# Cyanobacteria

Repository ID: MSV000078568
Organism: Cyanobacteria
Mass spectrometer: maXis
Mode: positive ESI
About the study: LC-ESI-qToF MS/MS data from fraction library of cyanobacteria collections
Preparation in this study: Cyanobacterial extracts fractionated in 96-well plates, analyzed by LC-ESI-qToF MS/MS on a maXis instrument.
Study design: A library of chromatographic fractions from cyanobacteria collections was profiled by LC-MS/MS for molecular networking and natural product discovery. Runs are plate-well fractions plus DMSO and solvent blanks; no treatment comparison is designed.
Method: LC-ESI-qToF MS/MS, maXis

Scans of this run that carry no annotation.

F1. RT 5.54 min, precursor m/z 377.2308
| m/e | abundance |
| ----- | ----- |
| 247.1658 | 14 |
| 261.1459 | 13 |
| 263.1625 | 47 |
| 275.1626 | 17 |
| 290.1851 | 49 |
| 291.1887 | 13 |
| 301.1722 | 18 |
| 317.1679 | 12 |
| 331.1878 | 363 |
| 332.1921 | 62 |
| 342.2163 | 17 |
| 359.2176 | 59 |
| 360.2236 | 31 |
| 377.2304 | 999 |

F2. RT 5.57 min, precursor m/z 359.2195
| m/e | abundance |
| ----- | ----- |
| 135.1006 | 51 |
| 143.0835 | 66 |
| 172.1194 | 52 |
| 173.1014 | 42 |
| 261.1574 | 69 |
| 275.1588 | 169 |
| 297.1823 | 96 |
| 303.2073 | 45 |
| 313.1796 | 62 |
| 315.1920 | 54 |
| 325.2165 | 114 |
| 357.1491 | 54 |
| 357.2029 | 58 |
| 359.2207 | 999 |

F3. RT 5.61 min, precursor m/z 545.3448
| m/e | abundance |
| ----- | ----- |
| 161.0572 | 42 |
| 193.0824 | 34 |
| 203.1010 | 29 |
| 229.1201 | 61 |
| 245.1521 | 27 |
| 329.2045 | 27 |
| 343.1862 | 39 |
| 361.1968 | 40 |
| 413.2682 | 48 |
| 414.2668 | 30 |
| 495.3052 | 44 |
| 511.3349 | 50 |
| 513.3210 | 39 |
| 545.3447 | 999 |

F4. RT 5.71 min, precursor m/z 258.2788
| m/e | abundance |
| ----- | ----- |
| 97.0638 | 67 |
| 125.0999 | 70 |
| 152.9610 | 71 |
| 154.0262 | 70 |
| 154.0657 | 74 |
| 159.1139 | 56 |
| 165.0199 | 59 |
| 175.0680 | 62 |
| 178.0803 | 63 |
| 194.0843 | 77 |
| 223.1351 | 70 |
| 256.2625 | 125 |
| 256.3022 | 140 |
| 258.2788 | 999 |

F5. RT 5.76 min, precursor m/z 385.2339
| m/e | abundance |
| ----- | ----- |
| 133.0657 | 209 |
| 133.1021 | 94 |
| 137.0925 | 89 |
| 139.1368 | 98 |
| 149.0988 | 85 |
| 169.0609 | 89 |
| 207.0313 | 94 |
| 223.0370 | 89 |
| 240.1317 | 93 |
| 257.1198 | 98 |
| 299.1564 | 116 |
| 359.8323 | 102 |
| 383.2165 | 338 |
| 385.2346 | 999 |

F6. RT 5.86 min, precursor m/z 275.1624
| m/e | abundance |
| ----- | ----- |
| 133.0609 | 119 |
| 137.0590 | 147 |
| 161.0953 | 999 |
| 163.0851 | 100 |
| 163.1105 | 100 |
| 165.0555 | 218 |
| 179.1085 | 144 |
| 189.1666 | 134 |
| 199.1075 | 91 |
| 203.1061 | 243 |
| 220.1485 | 85 |
| 221.1177 | 427 |
| 222.1232 | 116 |
| 275.1611 | 243 |

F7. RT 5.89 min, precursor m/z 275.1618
| m/e | abundance |
| ----- | ----- |
| 100.1311 | 119 |
| 133.1008 | 134 |
| 137.0604 | 261 |
| 146.0718 | 153 |
| 161.0974 | 999 |
| 165.0539 | 203 |
| 175.1132 | 155 |
| 176.1162 | 176 |
| 179.1076 | 247 |
| 203.1068 | 825 |
| 204.1112 | 207 |
| 221.1187 | 916 |
| 231.1713 | 130 |
| 275.1590 | 370 |

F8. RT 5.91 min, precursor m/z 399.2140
| m/e | abundance |
| ----- | ----- |
| 167.0666 | 466 |
| 178.0948 | 995 |
| 234.1230 | 370 |
| 259.1293 | 999 |
| 283.1623 | 333 |
| 297.1803 | 333 |
| 299.1578 | 616 |
| 303.1564 | 441 |
| 315.1569 | 891 |
| 316.2033 | 874 |
| 353.1728 | 558 |
| 357.2029 | 379 |
| 383.2197 | 425 |
| 384.2278 | 366 |

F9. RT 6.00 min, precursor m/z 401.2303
| m/e | abundance |
| ----- | ----- |
| 178.0966 | 561 |
| 219.0986 | 158 |
| 229.1201 | 179 |
| 259.1291 | 852 |
| 260.1342 | 167 |
| 262.1533 | 327 |
| 274.1527 | 214 |
| 303.1573 | 194 |
| 315.1555 | 243 |
| 316.2006 | 565 |
| 357.2025 | 514 |
| 383.2207 | 153 |
| 385.2362 | 157 |
| 401.2289 | 999 |

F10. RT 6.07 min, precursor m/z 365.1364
| m/e | abundance |
| ----- | ----- |
| 109.1025 | 59 |
| 131.1120 | 49 |
| 145.1039 | 48 |
| 187.1445 | 48 |
| 199.1552 | 46 |
| 201.1318 | 98 |
| 215.1393 | 41 |
| 254.0494 | 42 |
| 263.1287 | 50 |
| 299.2051 | 46 |
| 329.2423 | 51 |
| 362.2367 | 66 |
| 363.2492 | 255 |
| 365.1353 | 999 |

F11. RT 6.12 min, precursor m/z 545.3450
| m/e | abundance |
| ----- | ----- |
| 193.0827 | 72 |
| 289.1812 | 53 |
| 293.1320 | 60 |
| 313.2154 | 57 |
| 329.2081 | 58 |
| 345.1987 | 75 |
| 413.2648 | 72 |
| 414.2685 | 52 |
| 445.2608 | 75 |
| 495.3080 | 79 |
| 511.3416 | 70 |
| 513.3228 | 63 |
| 527.3356 | 68 |
| 545.3445 | 999 |

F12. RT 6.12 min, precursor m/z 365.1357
| m/e | abundance |
| ----- | ----- |
| 121.1053 | 68 |
| 155.0889 | 63 |
| 157.1044 | 110 |
| 158.9619 | 60 |
| 177.1361 | 63 |
| 185.1314 | 59 |
| 205.1314 | 59 |
| 211.1063 | 56 |
| 230.1342 | 59 |
| 289.0999 | 57 |
| 344.1982 | 59 |
| 347.2269 | 82 |
| 363.2500 | 818 |
| 365.1376 | 999 |
